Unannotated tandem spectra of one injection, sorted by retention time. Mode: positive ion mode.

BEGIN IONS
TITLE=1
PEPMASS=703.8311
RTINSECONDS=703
117.0921 37
175.1318 24
365.1363 100
380.2446 25
389.2521 29
447.2945 24
467.3115 41
496.3337 27
505.3371 25
563.3788 36
END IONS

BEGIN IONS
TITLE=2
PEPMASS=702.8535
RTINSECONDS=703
365.1359 100
380.2453 47
389.2513 47
438.2916 49
447.2943 63
467.3102 81
505.3344 61
563.3777 51
621.4222 53
679.4586 56
END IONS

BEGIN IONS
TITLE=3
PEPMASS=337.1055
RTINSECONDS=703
117.9596 5
335.1445 5
335.1822 13
337.1064 100
END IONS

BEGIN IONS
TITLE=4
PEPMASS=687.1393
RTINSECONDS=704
380.2471 6
389.2515 6
409.2703 5
438.2893 6
447.2945 7
467.3102 6
505.3347 5
563.3746 6
679.4590 7
687.1395 100
END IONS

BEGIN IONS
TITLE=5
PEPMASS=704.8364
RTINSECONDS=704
117.0914 39
175.1333 29
365.1369 100
409.2694 31
438.2906 46
447.2927 52
467.3103 36
505.3363 35
563.3765 28
679.4641 33
END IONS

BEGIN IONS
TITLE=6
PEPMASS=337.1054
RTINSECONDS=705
335.1850 24
337.1050 100
END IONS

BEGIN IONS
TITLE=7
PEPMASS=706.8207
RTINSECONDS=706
365.1357 31
380.2469 9
409.2688 11
438.2891 15
447.2942 13
467.3113 10
505.3343 11
621.4197 10
679.4651 10
706.8204 100
END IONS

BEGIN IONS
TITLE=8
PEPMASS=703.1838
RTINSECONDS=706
117.0911 72
175.1337 76
365.1378 79
438.2912 80
447.2917 100
467.3109 85
496.3321 72
505.3332 75
563.3788 72
679.4642 96
END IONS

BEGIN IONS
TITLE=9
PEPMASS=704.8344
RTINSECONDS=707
117.0903 61
365.1375 100
389.2494 51
409.2675 67
438.2906 67
447.2922 62
467.3116 58
505.3324 53
563.3771 60
621.4175 48
END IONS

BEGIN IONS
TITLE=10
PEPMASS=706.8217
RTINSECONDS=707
117.0913 9
365.1361 23
409.2656 13
438.2900 15
447.2956 12
467.3079 13
496.3315 10
621.4194 10
679.4592 11
706.8225 100
END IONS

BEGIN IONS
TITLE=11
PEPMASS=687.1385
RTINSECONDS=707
117.0916 6
389.2500 6
438.2935 7
447.2930 7
467.3091 6
505.3376 5
563.3752 6
621.4139 6
679.4590 6
687.1389 100
END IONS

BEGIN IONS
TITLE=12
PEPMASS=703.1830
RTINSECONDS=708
117.0909 68
389.2531 100
409.2679 99
438.2881 95
447.2929 76
467.3094 76
505.3358 72
563.3804 79
621.4188 81
679.4630 65
END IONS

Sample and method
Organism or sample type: Homo sapiens
Mass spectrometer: maXis
Preparation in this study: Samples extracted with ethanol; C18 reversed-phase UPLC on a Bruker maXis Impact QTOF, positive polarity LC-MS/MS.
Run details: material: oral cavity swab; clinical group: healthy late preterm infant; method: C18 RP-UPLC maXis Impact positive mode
